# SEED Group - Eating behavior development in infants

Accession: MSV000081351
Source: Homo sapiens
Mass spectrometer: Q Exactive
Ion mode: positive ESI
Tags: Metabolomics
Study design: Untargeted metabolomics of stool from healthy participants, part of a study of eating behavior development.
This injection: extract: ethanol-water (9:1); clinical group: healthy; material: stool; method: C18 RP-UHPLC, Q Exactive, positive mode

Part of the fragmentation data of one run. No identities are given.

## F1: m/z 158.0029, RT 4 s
strong (>30%): 97.0076 106.9919 125.0025
medium (5-30%): 78.9972

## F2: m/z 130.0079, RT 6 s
strong (>30%): 88.9526 97.0076
medium (5-30%): 78.9972 87.0041 106.9631 120.0236 124.9737
weak (<5%): 60.9581 84.9598 113.9637 125.9610 130.0081

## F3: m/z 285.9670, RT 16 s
strong (>30%): 149.9931 150.0135 173.0785
medium (5-30%): 80.9480 82.9451 90.9767 120.0032 134.0189 150.9772 150.9976 160.0345
weak (<5%): 136.0481 172.0944 195.1109

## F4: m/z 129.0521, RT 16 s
strong (>30%): 84.0808
medium (5-30%): 83.0605 84.0445 129.0521
weak (<5%): 70.0654

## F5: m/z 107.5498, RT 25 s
strong (>30%): 96.0418 103.0240
medium (5-30%): 74.0290 83.0341 87.0366 97.0402 100.0243 104.0246 105.0471
weak (<5%): 77.0085 85.0135 97.0077 105.0216

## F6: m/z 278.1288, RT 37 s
strong (>30%): 259.1152
medium (5-30%): 119.0190 260.1185 278.1291
weak (<5%): 116.0707 136.0758

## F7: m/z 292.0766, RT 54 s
strong (>30%): 133.0173 151.0280 177.0436 221.0699
medium (5-30%): 56.9658 163.0279 189.0433 195.0541 203.0590 207.0542 247.0853 259.1150 265.0956 292.0791

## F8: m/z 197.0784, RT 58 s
strong (>30%): 84.9598 174.9851
medium (5-30%): 102.9702 123.0417 134.0966 156.9746 175.9553 179.1181 188.0593 197.0781
weak (<5%): 56.9652 84.0809 179.9903 184.9602

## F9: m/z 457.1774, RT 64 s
strong (>30%): 305.1568 349.1840 457.1742
medium (5-30%): 261.1313 287.1467
weak (<5%): 71.0423 178.8264 217.1055 323.0869 360.0052 395.1419 439.1595 446.9012

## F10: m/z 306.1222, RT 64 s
strong (>30%): 217.1049 273.0945
medium (5-30%): 55.0547 173.0786 215.0892 218.1077 231.0837 233.0698 260.1270 265.0424 274.0977 283.0518 301.0616 306.1224

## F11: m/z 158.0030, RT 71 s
strong (>30%): 97.0077 106.9920 125.0027
medium (5-30%): 55.9349 78.9973 84.9599 128.9508 146.9615
weak (<5%): 56.9653 90.9768 135.9454

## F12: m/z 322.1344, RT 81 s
strong (>30%): 303.1411
medium (5-30%): 304.1444
weak (<5%): 207.0545 233.0703 263.1356 277.0941

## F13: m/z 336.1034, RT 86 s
strong (>30%): 177.0435 207.0542 233.0697 251.0802 290.8965 308.9069 336.1059
medium (5-30%): 133.0172 163.0279 189.0434 221.0697 234.0731 277.0947 317.1207

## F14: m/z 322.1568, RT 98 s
strong (>30%): 303.1411 304.1444
medium (5-30%): 263.1361
weak (<5%): 305.1461

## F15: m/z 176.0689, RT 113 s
strong (>30%): 125.0026 160.0571 163.9627
medium (5-30%): 56.9653 84.9598 87.0442 106.9919 112.0176 121.0228 138.0438 149.0124 158.0026 161.9580 172.9680

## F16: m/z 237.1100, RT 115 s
strong (>30%): 87.0442 237.1099
medium (5-30%): 55.9349 213.9229
weak (<5%): 84.9598 169.9329 183.9128 231.9332

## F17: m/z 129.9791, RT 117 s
strong (>30%): 87.0042 88.9527
medium (5-30%): 56.9653 60.9581 84.9599 97.0077 106.9632 113.9638 120.0236 124.9738
weak (<5%): 84.0810 87.9559 102.0220 107.0009

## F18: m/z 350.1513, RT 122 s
strong (>30%): 90.9767 261.1306 275.1099 317.1206 350.1499
medium (5-30%): 173.0782 217.1052 220.9344 259.1159 262.1343 276.1137 282.9045 291.1413 318.1243

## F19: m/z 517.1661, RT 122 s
strong (>30%): 393.2097 517.1638
medium (5-30%): 303.1413 391.1920
weak (<5%): 233.0701 279.0300 365.1521 394.2109 453.2314

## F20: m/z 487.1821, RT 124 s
strong (>30%): 393.2098
medium (5-30%): 349.1839 394.2137 423.2208 428.8531 487.1816
weak (<5%): 446.8637

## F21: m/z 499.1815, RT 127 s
strong (>30%): 417.2096 499.1836
medium (5-30%): 261.1310 299.0907 349.1850
weak (<5%): 66.0915 89.0597 133.0865 138.8765 154.8124 187.8507 193.1272 209.1987

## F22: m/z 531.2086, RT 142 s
strong (>30%): 437.2357
medium (5-30%): 393.2088 438.2398 451.2142 467.2460 531.2088
weak (<5%): 405.2108

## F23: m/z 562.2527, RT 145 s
strong (>30%): 437.2361
medium (5-30%): 481.2618
weak (<5%): 438.2400 443.0150 482.2653

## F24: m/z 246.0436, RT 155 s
strong (>30%): 223.0279 241.0383
medium (5-30%): 205.0171
weak (<5%): 224.0312

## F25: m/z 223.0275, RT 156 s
strong (>30%): 176.9808 223.0280
medium (5-30%): 56.9653 194.9912 199.9966 205.0173
weak (<5%): 84.9598 155.9743 177.1385 181.9861 187.0069 197.0487 206.0212 215.0587

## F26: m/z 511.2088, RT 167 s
strong (>30%): 511.2094
medium (5-30%): 163.0278 189.0434 207.0540 233.0696 251.0800 277.0952
weak (<5%): 177.0433 221.0694 247.0850 259.0844 321.1225 409.1745 453.2035

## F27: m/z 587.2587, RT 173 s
strong (>30%): 233.0696 277.0954 541.2530
medium (5-30%): 163.0278 189.0434 207.0541 251.0800 303.1106 321.1217 347.1378 365.1483 497.2267 542.2565
weak (<5%): 259.0853

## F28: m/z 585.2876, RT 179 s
strong (>30%): 585.2896
weak (<5%): 207.0544 233.0695 251.0803 275.1100 277.0938 485.3038 526.2905

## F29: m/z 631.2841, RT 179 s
strong (>30%): 207.0540 233.0696 251.0800 277.0953 585.2797
medium (5-30%): 163.0278 189.0434 259.0845 303.1107 321.1217 347.1375 365.1486 541.2523 586.2828

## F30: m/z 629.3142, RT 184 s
strong (>30%): 629.3173
weak (<5%): 89.0600 163.0282 189.0438 207.0536 233.0701 251.0794 275.1099 276.1123 277.0945 485.3009 486.3064 570.3207 571.3203

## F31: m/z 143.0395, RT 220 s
strong (>30%): 79.0180 84.9597 88.0231 120.0235
medium (5-30%): 56.9652 70.0128 97.0075 102.0129 102.9702 120.9807
weak (<5%): 78.9973 138.0341

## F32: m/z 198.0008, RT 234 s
strong (>30%): 125.0025 174.9849 198.0009
medium (5-30%): 106.9919 156.9743 158.0029 176.0134
weak (<5%): 97.0076 179.9902

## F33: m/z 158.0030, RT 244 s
strong (>30%): 97.0076 106.9920 125.0026
medium (5-30%): 78.9972

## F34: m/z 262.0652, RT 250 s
strong (>30%): 239.0493 257.0598
medium (5-30%): 97.0076 106.9919 125.0025 125.0961 133.0648 213.0702 229.0651 244.9359
weak (<5%): 258.0629 262.0651

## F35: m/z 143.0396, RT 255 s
strong (>30%): 79.0180 84.9597 88.0231 120.0235
medium (5-30%): 56.9652 70.0128 97.0075 102.9701
weak (<5%): 102.0129

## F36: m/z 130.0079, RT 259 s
strong (>30%): 97.0076
medium (5-30%): 78.9972 87.0041 88.9526 113.9637 120.0236
weak (<5%): 106.9631 130.0079

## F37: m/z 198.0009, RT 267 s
strong (>30%): 125.0025 174.9850 198.0009
medium (5-30%): 97.0076 106.9919 156.9743 158.0029 176.0134
weak (<5%): 179.9901

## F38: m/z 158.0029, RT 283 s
strong (>30%): 97.0076 106.9919 125.0025
medium (5-30%): 78.9971

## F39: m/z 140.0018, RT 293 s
strong (>30%): 56.9653
medium (5-30%): 97.9913 98.9753 116.9859 134.9965
weak (<5%): 116.0019

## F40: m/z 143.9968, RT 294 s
strong (>30%): 79.0180 84.9597 88.0231
medium (5-30%): 56.9652 70.0128 102.9702 120.0235 120.9807 121.9660 122.0191
weak (<5%): 97.0075

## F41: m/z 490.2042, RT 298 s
strong (>30%): 385.1358 403.1464
medium (5-30%): 258.9944 277.0049 349.1122 367.1248 386.1389 404.1493 421.1569 426.1622
weak (<5%): 89.0585

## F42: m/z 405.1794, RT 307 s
strong (>30%): 207.0540 233.0696 251.0800
medium (5-30%): 163.0278 189.0432 359.1736 405.1813
weak (<5%): 95.0856 345.1667 359.1202 377.1841

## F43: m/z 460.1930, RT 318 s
strong (>30%): 391.1462
medium (5-30%): 373.1355 392.1493 396.1514 409.1566 414.1620
weak (<5%): 337.1115 355.1238

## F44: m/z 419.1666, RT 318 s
strong (>30%): 373.1357 391.1464
medium (5-30%): 337.1119 392.1495 409.1568 414.1620
weak (<5%): 355.1244 364.1306 374.1379

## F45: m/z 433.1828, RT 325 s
strong (>30%): 387.1512 405.1619
medium (5-30%): 323.1291 341.1402 351.1277 369.1398 388.1547 406.1651 423.1722 428.1777
weak (<5%): 171.1379 172.9522 378.1456 387.6535

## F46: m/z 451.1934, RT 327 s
strong (>30%): 387.1511 405.1618
medium (5-30%): 406.1649 410.1667 423.1728 428.1784 446.1895
weak (<5%): 351.1273 369.1402

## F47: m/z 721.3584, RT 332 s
strong (>30%): 405.1620
medium (5-30%): 250.9895 387.1513 406.1651 423.1723 583.3502 601.3597
weak (<5%): 89.0598 232.9790 351.1275 447.1877 699.3290

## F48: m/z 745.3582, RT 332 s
strong (>30%): 405.1620
medium (5-30%): 149.1325 250.9895 387.1512 406.1650 411.1988 423.1724 583.3490 601.3603
weak (<5%): 232.9790 351.1313 351.1772 447.1878

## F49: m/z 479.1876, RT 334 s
strong (>30%): 387.1512 405.1619
medium (5-30%): 391.1446 406.1653 409.1552 410.1608 423.1726 428.1772
weak (<5%): 89.0598 133.1011 147.1170 161.1326 351.1279 392.1483

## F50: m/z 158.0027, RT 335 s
strong (>30%): 97.0076 106.9919 125.0025
medium (5-30%): 78.9972

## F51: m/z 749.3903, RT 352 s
strong (>30%): 401.1668 419.1774
medium (5-30%): 89.0597 250.9894 420.1806 437.1881 611.3787 629.3923
weak (<5%): 133.0860 227.2006 232.9791 365.1434 383.1548 461.2039

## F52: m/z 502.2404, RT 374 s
strong (>30%): 415.1826 433.1931
medium (5-30%): 89.0597 379.1591 397.1716 416.1858 434.1963 438.1981 451.2035 456.2089

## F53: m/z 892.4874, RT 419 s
strong (>30%): 67.0546 79.0544 81.0700 93.0699 95.0855 105.0698 119.0855 121.1011 131.0855 133.1010 145.1012 147.1168 159.1169 335.2729

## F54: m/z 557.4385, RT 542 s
strong (>30%): 557.4410
weak (<5%): 59.0496

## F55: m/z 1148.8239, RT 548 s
strong (>30%): 227.2009
medium (5-30%): 199.1693 255.2319
weak (<5%): 57.0703 89.0598 95.0855 228.2044

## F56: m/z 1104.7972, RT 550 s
strong (>30%): 227.2009
medium (5-30%): 199.1693 228.2043 255.2319
weak (<5%): 57.0703 89.0598 95.0856

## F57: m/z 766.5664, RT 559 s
strong (>30%): 227.2009
medium (5-30%): 171.1382 199.1693 228.2042 255.2320 283.2630 285.2056
